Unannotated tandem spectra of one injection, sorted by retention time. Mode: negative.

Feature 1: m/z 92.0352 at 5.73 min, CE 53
59.151   18%, 78.676   19%, 89.578   17%, 92.035   100%

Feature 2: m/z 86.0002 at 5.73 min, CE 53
54.097   15%, 55.087   14%, 59.055   14%, 86.000   100%

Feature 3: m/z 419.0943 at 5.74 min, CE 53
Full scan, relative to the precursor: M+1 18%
52.452   57%, 64.434   67%, 87.009   100%, 95.539   83%, 226.780   71%, 313.384   73%

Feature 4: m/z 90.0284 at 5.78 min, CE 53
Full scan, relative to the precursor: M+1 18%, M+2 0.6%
52.602   2%, 54.796   3%, 58.662   3%, 59.651   3%, 62.710   3%, 69.668   3%, 90.028   100%

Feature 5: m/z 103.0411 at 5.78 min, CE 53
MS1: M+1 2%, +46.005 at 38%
57.034   57%, 59.014   53%, 65.070   19%, 73.030   26%, 103.041   100%

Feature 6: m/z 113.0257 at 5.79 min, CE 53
55.069   15%, 68.996   100%, 69.035   37%, 77.065   15%, 91.973   18%

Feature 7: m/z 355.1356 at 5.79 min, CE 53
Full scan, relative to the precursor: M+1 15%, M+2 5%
51.543   16%, 53.525   16%, 61.988   100%, 85.428   20%, 102.581   20%, 202.500   19%

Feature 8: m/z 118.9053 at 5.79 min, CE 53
55.019   13%, 69.022   11%, 72.993   100%, 75.009   77%

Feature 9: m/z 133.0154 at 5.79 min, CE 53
71.014   100%, 115.005   73%, 133.016   31%

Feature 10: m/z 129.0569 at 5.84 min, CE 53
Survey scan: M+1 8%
56.666   47%, 63.805   39%, 69.654   42%, 84.944   63%, 89.066   37%, 91.974   100%, 101.335   40%, 108.751   50%

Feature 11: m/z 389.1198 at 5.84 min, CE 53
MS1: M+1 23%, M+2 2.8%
61.988   79%, 72.034   33%, 90.013   49%, 91.974   100%, 379.688   44%

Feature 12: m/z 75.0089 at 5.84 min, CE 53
65.024   18%, 66.013   18%, 73.308   20%, 75.009   100%

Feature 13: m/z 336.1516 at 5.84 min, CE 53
55.523   73%, 56.598   68%, 60.657   78%, 89.828   85%, 94.147   90%, 153.463   100%, 301.188   98%

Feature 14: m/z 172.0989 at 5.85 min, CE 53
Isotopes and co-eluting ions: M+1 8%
84.046   43%, 91.971   51%, 91.976   100%, 110.099   92%, 160.130   47%

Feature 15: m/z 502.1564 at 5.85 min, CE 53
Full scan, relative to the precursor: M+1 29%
91.972   97%, 91.977   100%, 135.920   72%, 192.862   84%, 198.179   70%, 220.049   80%, 297.275   69%, 299.982   68%, 345.312   86%, 388.119   79%, 394.893   74%

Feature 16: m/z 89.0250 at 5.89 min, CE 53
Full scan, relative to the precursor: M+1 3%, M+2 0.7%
71.014   3%, 87.010   2%, 89.025   100%

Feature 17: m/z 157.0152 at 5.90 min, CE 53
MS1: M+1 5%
50.264   64%, 51.843   71%, 53.930   74%, 79.791   83%, 96.055   100%, 129.886   84%

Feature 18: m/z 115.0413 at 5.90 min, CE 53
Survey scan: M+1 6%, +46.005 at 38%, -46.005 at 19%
61.874   100%

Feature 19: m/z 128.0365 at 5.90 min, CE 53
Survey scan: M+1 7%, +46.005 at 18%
58.942   21%, 91.972   33%, 91.977   36%, 128.037   100%

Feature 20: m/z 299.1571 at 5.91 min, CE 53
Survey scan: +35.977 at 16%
59.048   68%, 91.974   100%, 229.146   72%, 258.240   94%

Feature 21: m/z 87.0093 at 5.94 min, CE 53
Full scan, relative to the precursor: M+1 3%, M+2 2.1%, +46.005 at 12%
52.269   7%, 54.398   7%, 60.815   7%, 62.331   6%, 63.884   6%, 68.976   7%, 75.303   8%, 87.009   100%

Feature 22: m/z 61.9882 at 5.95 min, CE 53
61.988   100%

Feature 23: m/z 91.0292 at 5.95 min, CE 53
65.973   18%, 67.485   16%, 70.628   17%, 71.471   15%, 91.029   100%

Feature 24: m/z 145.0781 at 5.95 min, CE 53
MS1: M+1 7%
54.056   13%, 55.491   16%, 60.795   13%, 61.273   15%, 77.579   15%, 78.698   15%, 83.606   16%, 91.976   20%, 145.078   100%

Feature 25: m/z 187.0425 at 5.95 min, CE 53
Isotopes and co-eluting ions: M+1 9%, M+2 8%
59.682   4%, 103.539   5%, 116.052   5%, 144.047   100%

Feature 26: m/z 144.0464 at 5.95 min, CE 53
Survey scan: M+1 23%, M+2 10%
56.452   7%, 60.594   7%, 61.954   8%, 67.756   7%, 84.991   10%, 144.047   100%

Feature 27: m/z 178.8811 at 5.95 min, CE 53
54.876   25%, 57.975   100%, 73.490   20%, 159.626   25%

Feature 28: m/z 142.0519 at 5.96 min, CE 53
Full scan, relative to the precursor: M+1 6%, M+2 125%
72.883   23%, 93.909   27%, 100.041   100%, 134.841   24%

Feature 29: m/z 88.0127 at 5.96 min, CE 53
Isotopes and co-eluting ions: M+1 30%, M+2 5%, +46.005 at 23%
51.997   78%, 52.033   77%, 52.046   73%, 53.951   73%, 55.901   78%, 58.928   78%, 60.974   81%, 61.013   78%, 64.973   84%, 66.057   87%, 67.928   96%, 75.013   89%, 77.910   79%, 81.029   88%, 86.038   100%

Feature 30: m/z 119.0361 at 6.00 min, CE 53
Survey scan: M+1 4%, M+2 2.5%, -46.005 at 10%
54.476   4%, 63.744   5%, 63.755   4%, 72.993   41%, 75.009   43%, 78.610   6%, 81.350   5%, 88.343   5%, 106.488   6%, 110.829   6%, 119.036   100%

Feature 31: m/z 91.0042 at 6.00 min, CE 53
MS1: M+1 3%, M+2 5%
65.996   91%, 70.924   95%, 75.904   100%

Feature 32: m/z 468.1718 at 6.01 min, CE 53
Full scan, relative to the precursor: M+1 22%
51.640   77%, 54.081   79%, 62.828   100%, 66.918   95%, 82.842   92%, 112.340   90%, 208.271   98%, 250.787   99%

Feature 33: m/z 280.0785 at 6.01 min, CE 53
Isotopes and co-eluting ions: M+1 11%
79.958   100%, 84.024   43%, 91.978   46%, 155.918   52%, 242.008   51%

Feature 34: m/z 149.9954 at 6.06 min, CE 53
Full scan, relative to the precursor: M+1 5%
87.160   67%, 88.808   68%, 94.116   78%, 106.166   68%, 149.995   100%

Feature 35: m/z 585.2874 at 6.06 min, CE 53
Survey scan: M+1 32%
292.141   100%, 356.436   44%, 461.316   57%, 474.053   58%

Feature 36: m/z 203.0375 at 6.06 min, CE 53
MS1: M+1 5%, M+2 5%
58.927   12%, 115.022   100%, 137.876   15%, 203.038   52%

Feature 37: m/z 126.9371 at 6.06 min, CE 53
50.120   51%, 51.700   46%, 66.484   58%, 69.319   61%, 82.947   100%, 84.062   66%, 104.344   62%, 104.359   62%

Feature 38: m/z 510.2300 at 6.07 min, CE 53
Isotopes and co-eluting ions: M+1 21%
56.034   44%, 79.958   94%, 91.976   99%, 94.077   69%, 217.084   100%, 234.752   71%, 289.082   68%

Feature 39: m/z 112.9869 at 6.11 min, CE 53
62.395   11%, 63.483   11%, 63.690   12%, 67.714   11%, 68.996   100%, 69.035   19%

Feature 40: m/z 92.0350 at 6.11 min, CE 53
57.314   19%, 72.664   14%, 85.381   16%, 92.035   100%

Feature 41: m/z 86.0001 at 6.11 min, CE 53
52.080   19%, 60.202   20%, 83.543   21%, 86.000   100%

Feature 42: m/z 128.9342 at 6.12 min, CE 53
55.052   100%, 61.694   79%, 63.856   87%, 75.850   91%

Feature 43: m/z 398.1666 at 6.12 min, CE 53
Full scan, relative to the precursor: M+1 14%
91.972   58%, 91.977   100%, 120.870   50%, 260.713   50%

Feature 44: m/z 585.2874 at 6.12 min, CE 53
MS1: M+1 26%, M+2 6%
51.747   59%, 54.525   63%, 54.686   66%, 68.414   71%, 91.684   73%, 246.850   90%, 381.061   100%

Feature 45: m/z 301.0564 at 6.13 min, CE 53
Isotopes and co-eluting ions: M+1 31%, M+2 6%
51.764   53%, 57.529   57%, 65.107   69%, 71.253   77%, 91.974   100%

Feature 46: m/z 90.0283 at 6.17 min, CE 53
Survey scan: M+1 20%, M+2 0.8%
52.047   2%, 54.569   2%, 54.885   2%, 58.667   2%, 66.743   3%, 77.213   2%, 90.028   100%

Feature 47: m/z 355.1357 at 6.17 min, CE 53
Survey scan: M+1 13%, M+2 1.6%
50.077   4%, 50.475   5%, 61.988   100%, 72.059   5%, 89.813   5%, 100.528   5%

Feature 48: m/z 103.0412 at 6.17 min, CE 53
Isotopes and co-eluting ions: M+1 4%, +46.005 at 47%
57.034   43%, 59.014   50%, 91.975   26%, 103.041   100%

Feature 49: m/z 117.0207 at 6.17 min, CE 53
73.030   86%, 99.927   100%

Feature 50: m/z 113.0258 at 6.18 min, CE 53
68.996   100%, 69.035   20%, 101.063   13%, 113.026   13%

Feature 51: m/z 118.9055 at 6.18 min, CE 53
54.909   12%, 59.063   13%, 72.993   100%, 75.009   48%

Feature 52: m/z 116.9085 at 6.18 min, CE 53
73.030   83%, 81.929   21%, 91.973   45%, 91.979   21%, 94.023   21%, 99.927   100%

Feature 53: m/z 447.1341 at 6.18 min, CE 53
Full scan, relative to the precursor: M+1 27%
69.984   8%, 78.959   100%, 91.974   21%, 113.059   9%, 157.925   10%, 223.916   11%, 447.135   46%

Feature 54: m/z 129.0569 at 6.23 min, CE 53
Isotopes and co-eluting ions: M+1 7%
55.081   67%, 84.944   100%, 91.973   83%, 120.846   70%

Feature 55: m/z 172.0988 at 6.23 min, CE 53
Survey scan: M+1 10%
55.390   24%, 68.435   23%, 82.729   24%, 110.099   100%, 111.632   29%, 115.077   33%

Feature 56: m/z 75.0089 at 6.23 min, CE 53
55.563   25%, 75.009   100%

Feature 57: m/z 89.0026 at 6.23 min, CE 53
71.014   100%, 72.993   16%, 87.010   57%

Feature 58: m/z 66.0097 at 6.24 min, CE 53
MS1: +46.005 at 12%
66.010   100%

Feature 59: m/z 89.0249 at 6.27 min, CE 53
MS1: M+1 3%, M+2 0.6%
71.014   3%, 87.009   2%, 89.025   100%

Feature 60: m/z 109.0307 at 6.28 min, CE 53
103.375   31%, 109.031   100%

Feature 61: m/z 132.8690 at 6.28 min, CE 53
71.014   83%, 72.993   32%, 89.024   10%, 115.005   100%, 132.869   33%

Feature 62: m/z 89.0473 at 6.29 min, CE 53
71.014   100%, 87.009   72%

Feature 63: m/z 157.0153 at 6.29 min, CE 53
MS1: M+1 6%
50.450   66%, 60.637   59%, 61.717   62%, 64.095   59%, 80.714   64%, 91.975   100%, 155.075   85%

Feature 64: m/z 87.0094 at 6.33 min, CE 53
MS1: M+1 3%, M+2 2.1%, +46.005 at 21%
56.472   6%, 57.348   6%, 60.483   7%, 84.859   6%, 85.188   6%, 87.009   100%

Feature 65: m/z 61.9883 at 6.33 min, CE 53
61.988   100%

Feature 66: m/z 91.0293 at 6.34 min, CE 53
61.698   20%, 72.184   16%, 91.029   100%

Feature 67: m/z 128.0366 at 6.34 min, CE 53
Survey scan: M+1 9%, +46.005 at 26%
51.264   29%, 55.915   31%, 91.976   64%, 98.334   45%, 116.516   42%, 128.037   100%

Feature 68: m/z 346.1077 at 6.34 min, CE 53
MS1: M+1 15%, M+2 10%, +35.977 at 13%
57.019   30%, 91.972   42%, 108.073   34%, 333.951   37%, 346.107   100%

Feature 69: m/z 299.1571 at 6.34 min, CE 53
84.309   99%, 105.743   94%, 136.317   100%

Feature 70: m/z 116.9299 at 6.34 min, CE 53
73.030   60%, 89.104   28%, 91.976   48%, 99.927   95%, 114.139   26%, 116.930   100%

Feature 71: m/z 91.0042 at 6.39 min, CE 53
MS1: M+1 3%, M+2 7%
51.822   72%, 64.351   79%, 67.055   100%

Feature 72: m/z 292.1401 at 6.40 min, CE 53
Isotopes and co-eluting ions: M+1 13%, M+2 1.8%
57.007   47%, 57.052   46%, 91.973   100%, 96.961   88%

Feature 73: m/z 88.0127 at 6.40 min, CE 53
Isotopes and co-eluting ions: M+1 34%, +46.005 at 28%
52.059   89%, 56.906   79%, 73.926   100%

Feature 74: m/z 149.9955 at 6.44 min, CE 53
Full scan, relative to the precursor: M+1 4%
59.014   81%, 60.017   80%, 62.083   65%, 149.996   100%

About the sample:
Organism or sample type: Rattus norvegicus
Instrument: Thermo Q Exactive Orbitrap
Dose: 15 mg/kg/day
Health: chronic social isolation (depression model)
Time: 3 weeks treatment
Material: serum
Treatment: fluoxetine
Run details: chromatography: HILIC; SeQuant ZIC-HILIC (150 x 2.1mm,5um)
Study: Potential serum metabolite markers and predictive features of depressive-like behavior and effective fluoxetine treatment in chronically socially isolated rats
